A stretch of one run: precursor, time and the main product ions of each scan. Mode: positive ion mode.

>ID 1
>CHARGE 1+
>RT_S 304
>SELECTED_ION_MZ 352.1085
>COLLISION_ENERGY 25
mz	RA
78.947	6
102.128	100
105.993	7
127.049	7
287.051	6

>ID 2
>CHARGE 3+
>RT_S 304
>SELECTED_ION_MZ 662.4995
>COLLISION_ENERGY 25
mz	RA
75.789	19
82.983	18
87.045	22
97.481	66
115.076	27
117.091	100
152.954	18
157.122	25
175.133	33
233.175	25
259.515	16
607.393	22
953.514	19
1953.298	26

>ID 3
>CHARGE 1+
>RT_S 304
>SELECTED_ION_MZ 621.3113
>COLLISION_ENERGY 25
mz	RA
79.983	21
113.980	22
119.939	18
144.914	23
159.837	23
223.052	48
258.900	25
271.206	38
279.115	43
325.086	23
335.178	27
382.708	24
453.120	70
509.185	100
565.249	47
592.040	24
621.309	66

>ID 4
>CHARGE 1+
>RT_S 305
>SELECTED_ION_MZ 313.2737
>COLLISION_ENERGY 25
mz	RA
97.485	48
114.252	42
244.871	50
296.952	46
313.272	100

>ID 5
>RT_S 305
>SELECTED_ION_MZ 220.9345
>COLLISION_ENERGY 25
mz	RA
90.977	100
97.480	11
97.485	7
203.144	7

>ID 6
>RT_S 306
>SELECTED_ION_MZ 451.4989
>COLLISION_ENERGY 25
mz	RA
85.296	5
97.479	16
97.486	14
99.800	5
113.031	4
129.668	5
154.551	5
196.596	4
230.046	6
451.499	100

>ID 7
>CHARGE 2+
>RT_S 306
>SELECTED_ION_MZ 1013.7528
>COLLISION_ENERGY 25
mz	RA
85.020	16
87.045	36
95.053	16
97.481	18
99.081	42
101.096	21
115.076	58
117.091	100
118.094	15
148.716	13
157.123	17
175.133	65
181.081	15
187.619	18
208.266	14
215.162	17
233.175	51
504.100	15
857.054	18
1313.779	20
1334.243	20

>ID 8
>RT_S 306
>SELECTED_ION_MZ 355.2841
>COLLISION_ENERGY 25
mz	RA
89.039	30
91.033	31
197.098	29
355.282	100

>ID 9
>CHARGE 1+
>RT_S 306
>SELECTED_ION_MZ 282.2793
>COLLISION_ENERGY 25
mz	RA
81.070	30
135.118	24
214.007	31
247.242	26
282.279	100

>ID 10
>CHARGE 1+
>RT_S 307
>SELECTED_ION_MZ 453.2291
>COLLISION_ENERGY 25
mz	RA
102.128	100
316.870	4

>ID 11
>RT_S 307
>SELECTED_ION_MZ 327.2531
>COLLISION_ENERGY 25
mz	RA
81.070	42
89.061	46
109.102	37
127.112	51
133.086	35
271.227	31
278.987	30
327.252	100

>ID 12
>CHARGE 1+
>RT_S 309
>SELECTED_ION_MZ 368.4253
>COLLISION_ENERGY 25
mz	RA
92.102	1
92.108	1
368.425	100

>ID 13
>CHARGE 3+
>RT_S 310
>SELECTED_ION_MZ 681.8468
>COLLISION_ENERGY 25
mz	RA
87.045	30
97.480	9
99.081	25
101.097	12
108.086	22
115.075	40
117.091	100
118.095	9
157.122	29
169.988	9
173.118	8
175.133	80
191.313	8
233.175	45
284.804	9
287.884	8
291.217	22
341.549	8
732.553	10
1558.468	11
1707.564	12
2023.947	9

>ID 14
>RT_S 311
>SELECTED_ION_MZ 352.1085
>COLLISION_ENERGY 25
mz	RA
97.481	5
102.128	100

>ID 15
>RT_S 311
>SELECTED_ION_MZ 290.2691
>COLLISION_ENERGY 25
mz	RA
79.976	5
169.891	6
185.226	6
223.779	6
242.248	15
290.268	100

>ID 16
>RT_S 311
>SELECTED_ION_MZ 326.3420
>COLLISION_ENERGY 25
mz	RA
97.482	10
159.130	5
190.661	5
326.342	100

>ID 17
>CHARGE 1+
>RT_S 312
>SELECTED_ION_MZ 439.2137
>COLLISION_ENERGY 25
mz	RA
88.113	42
102.128	100
190.846	7
337.331	6

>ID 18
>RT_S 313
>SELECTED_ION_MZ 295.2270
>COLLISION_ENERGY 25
mz	RA
164.920	100
254.841	43
266.894	58
277.216	73
295.226	64

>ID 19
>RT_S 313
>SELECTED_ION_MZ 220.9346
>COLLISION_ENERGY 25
mz	RA
90.977	100
94.037	6
95.072	6
218.270	5

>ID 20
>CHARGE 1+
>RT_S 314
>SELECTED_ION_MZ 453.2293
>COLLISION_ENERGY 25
mz	RA
102.128	100
316.868	5

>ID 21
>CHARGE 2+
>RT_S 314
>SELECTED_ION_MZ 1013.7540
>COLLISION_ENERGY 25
mz	RA
87.045	39
97.483	14
98.473	8
99.081	25
101.097	17
108.086	29
115.076	51
117.091	100
157.123	26
159.137	8
175.133	61
233.174	23
243.705	8
282.149	8
291.217	10
309.232	8
333.227	8
1047.550	11
1364.979	9
1394.890	9

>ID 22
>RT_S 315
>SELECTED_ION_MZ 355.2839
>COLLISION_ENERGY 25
mz	RA
83.086	30
90.946	29
109.101	44
167.983	28
355.282	100

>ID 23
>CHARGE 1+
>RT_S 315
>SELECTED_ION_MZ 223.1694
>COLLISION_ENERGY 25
mz	RA
81.071	68
131.086	62
164.931	97
223.169	100

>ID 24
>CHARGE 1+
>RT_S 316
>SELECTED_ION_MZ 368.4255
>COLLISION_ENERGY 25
mz	RA
91.941	3
95.871	3
105.908	3
224.882	3
296.194	3
334.184	3
368.426	100

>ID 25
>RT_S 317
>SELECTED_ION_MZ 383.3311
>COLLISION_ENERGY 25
mz	RA
81.071	11
278.806	7
383.330	100

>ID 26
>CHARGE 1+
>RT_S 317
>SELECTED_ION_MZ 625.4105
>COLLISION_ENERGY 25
mz	RA
91.055	3
119.086	100

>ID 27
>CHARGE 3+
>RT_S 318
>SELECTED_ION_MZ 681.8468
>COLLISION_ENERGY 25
mz	RA
79.766	17
87.045	43
97.484	45
101.097	22
108.087	26
115.076	43
117.091	100
136.130	16
157.122	20
170.071	19
175.133	89
233.176	52
234.515	20
353.472	18
520.832	22
598.457	20
1121.810	29
1177.363	23
1225.700	22
1266.048	27
1985.414	24

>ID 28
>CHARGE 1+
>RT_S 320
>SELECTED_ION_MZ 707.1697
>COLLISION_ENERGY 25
mz	RA
149.894	8
233.941	7
357.068	7
707.170	100

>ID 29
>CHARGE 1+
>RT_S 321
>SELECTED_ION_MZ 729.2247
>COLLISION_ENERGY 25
mz	RA
83.081	81
105.939	73
269.262	83
370.283	97
436.171	91
544.687	91
727.399	100

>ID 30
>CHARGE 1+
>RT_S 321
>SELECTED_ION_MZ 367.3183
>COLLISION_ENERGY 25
mz	RA
135.055	19
248.883	18
257.104	20
260.193	23
267.717	20
311.697	16
367.317	100

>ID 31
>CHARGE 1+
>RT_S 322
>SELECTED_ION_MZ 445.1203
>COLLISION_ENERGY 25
mz	RA
88.501	38
97.479	75
97.485	86
105.415	45
113.543	38
154.261	36
186.290	40
187.270	34
359.029	100

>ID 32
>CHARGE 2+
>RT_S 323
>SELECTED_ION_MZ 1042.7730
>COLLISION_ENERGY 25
mz	RA
87.045	39
97.482	22
99.081	16
101.097	28
113.239	12
115.075	38
117.091	100
118.496	13
145.700	12
157.122	15
175.133	75
220.698	14
233.175	38
245.524	14
378.808	14
893.989	13
1119.497	19
1365.575	16
1541.296	15
1887.829	16

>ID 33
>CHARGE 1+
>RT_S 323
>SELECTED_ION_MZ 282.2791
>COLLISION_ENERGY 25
mz	RA
83.086	28
95.086	27
265.252	31
282.278	100

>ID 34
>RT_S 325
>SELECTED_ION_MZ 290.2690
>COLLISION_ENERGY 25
mz	RA
90.977	8
237.249	7
242.247	20
277.286	7
290.267	100

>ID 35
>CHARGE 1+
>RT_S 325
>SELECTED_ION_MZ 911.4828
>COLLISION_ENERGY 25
mz	RA
90.064	4
110.121	4
128.154	4
278.097	4
440.326	4
459.288	4
498.692	5
509.204	100
527.210	7
580.553	13
692.662	4
726.311	4
911.480	83

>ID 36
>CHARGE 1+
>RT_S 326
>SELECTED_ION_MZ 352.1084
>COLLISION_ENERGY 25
mz	RA
97.483	8
102.128	100
195.527	8
265.415	8
294.031	8

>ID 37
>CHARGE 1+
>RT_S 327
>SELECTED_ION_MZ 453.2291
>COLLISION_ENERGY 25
mz	RA
102.128	100

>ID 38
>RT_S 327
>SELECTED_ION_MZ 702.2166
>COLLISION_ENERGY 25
mz	RA
87.045	51
91.058	56
115.076	33
117.091	67
133.088	30
175.133	31
206.885	30
223.064	58
299.063	71
355.069	100
359.028	78
429.083	43
489.171	37
530.534	41

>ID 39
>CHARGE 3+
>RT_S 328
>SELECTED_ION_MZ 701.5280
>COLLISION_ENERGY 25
mz	RA
87.045	30
94.051	19
95.626	18
97.482	70
101.096	21
108.086	29
115.076	44
117.092	100
137.107	22
169.756	18
175.133	62
177.103	19
189.286	17
190.259	16
233.175	36
355.072	30
382.875	19
523.091	22
575.180	21
1869.265	24
1970.133	21

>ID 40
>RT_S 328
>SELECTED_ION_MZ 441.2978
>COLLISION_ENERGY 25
mz	RA
119.085	18
138.137	16
315.392	17
331.703	15
423.379	16
441.299	100

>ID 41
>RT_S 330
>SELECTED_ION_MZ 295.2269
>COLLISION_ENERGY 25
mz	RA
164.921	85
211.926	30
223.873	33
266.892	100
277.215	34
295.226	67

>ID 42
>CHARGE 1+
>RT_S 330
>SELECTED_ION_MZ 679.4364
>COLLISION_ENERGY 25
mz	RA
116.071	18
116.927	17
160.043	80
176.070	20
217.064	100
220.042	23
335.106	100
372.197	18
502.389	70
541.011	20
584.448	21

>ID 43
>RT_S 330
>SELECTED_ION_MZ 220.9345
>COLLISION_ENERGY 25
mz	RA
90.977	100
203.181	7

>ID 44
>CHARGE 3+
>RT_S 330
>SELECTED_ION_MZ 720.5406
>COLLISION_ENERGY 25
mz	RA
88.646	20
108.086	34
115.076	23
117.091	100
175.133	62
202.938	20
233.174	50
580.512	73
1511.728	24
2018.080	23

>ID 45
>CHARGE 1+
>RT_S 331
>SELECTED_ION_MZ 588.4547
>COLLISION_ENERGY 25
mz	RA
84.996	6
102.128	100
208.957	6
216.949	6
249.132	6

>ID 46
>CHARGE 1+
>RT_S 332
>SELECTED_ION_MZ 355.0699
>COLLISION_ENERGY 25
mz	RA
91.058	76
114.073	9
166.870	9
285.010	100
315.271	9
355.070	76

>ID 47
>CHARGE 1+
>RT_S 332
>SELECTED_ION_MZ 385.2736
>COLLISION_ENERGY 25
mz	RA
79.055	40
81.071	58
81.933	42
91.055	54
93.070	96
95.086	54
105.070	49
143.997	35
145.102	36
179.112	41
192.169	34
203.066	41
266.892	44
316.871	93
385.272	100

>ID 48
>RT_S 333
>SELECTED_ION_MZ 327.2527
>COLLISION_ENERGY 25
mz	RA
80.949	16
81.070	13
89.060	28
99.117	36
109.102	14
121.893	11
127.112	22
165.095	12
327.252	100

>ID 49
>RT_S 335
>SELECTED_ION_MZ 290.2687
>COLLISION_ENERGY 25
mz	RA
90.978	5
122.082	7
164.921	6
242.248	13
290.268	100

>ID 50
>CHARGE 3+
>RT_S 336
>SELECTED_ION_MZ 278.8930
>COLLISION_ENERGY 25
mz	RA
80.949	100
81.070	5
90.977	5
95.086	5
97.485	10
121.101	9
121.305	4
149.024	5
164.920	4
243.211	6
249.613	4
250.915	6
261.222	8
286.772	4
301.994	4
316.901	4
388.113	4
456.986	4
554.713	4
667.321	4
759.401	4
774.173	5

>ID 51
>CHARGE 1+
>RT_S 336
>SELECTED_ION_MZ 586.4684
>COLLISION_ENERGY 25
mz	RA
284.295	54
586.468	100

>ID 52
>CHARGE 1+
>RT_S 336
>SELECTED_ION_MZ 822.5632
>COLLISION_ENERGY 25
mz	RA
86.097	11
146.982	4
184.073	100
639.495	35
763.479	11
822.552	11

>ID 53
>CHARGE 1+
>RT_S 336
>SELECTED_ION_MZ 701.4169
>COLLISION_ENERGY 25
mz	RA
184.073	26
237.047	18
385.274	16
453.916	16
492.843	19
522.354	18
542.379	47
623.441	100
701.414	91

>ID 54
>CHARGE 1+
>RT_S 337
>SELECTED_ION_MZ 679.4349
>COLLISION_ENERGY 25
mz	RA
153.975	20
160.042	71
206.133	22
217.064	100
220.042	25
260.884	23
329.368	23
335.106	74
502.390	44

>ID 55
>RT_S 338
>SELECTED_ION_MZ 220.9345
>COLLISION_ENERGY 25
mz	RA
90.977	100

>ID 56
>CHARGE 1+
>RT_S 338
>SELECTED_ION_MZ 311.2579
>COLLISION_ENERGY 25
mz	RA
80.484	30
97.478	46
97.485	100
119.347	34
258.742	34
293.210	34
311.258	88

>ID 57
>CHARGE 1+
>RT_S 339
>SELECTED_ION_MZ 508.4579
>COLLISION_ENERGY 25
mz	RA
89.060	100
98.023	29
133.086	83
309.336	28
322.973	32
375.027	26
464.798	27

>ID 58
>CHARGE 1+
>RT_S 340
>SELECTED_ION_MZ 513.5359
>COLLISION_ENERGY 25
mz	RA
256.263	100
284.295	94
513.536	33

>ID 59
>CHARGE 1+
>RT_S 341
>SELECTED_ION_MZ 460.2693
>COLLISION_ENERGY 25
mz	RA
86.634	19
97.480	31
98.012	18
119.086	100
135.081	30
169.382	21
219.480	20

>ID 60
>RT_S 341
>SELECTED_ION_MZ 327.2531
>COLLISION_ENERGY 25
mz	RA
81.070	78
89.060	74
95.086	58
97.101	56
109.102	62
127.112	67
133.086	52
227.222	38
272.996	34
327.252	100

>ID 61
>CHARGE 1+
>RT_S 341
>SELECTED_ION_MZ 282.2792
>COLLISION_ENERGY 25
mz	RA
81.100	16
97.102	20
214.007	26
265.254	22
282.279	100

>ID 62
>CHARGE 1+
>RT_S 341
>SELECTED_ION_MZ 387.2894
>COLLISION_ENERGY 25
mz	RA
81.071	48
91.054	53
95.086	54
131.085	38
335.156	39
387.288	100

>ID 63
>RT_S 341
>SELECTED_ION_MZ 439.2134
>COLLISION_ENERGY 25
mz	RA
88.113	52
102.128	100
132.895	22
187.926	21

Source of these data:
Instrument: Thermo Q Exactive Orbitrap
This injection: run type: pooled QC; method: positive ion mode; chromatography: Reversed phase; ACQUITY UPLC CSH C18 (150 x 2.1mm,1.7um); material: Renal cancer cells (RCC4); sample source: Renal cancer cells (RCC4) Factor Value[Ion
Data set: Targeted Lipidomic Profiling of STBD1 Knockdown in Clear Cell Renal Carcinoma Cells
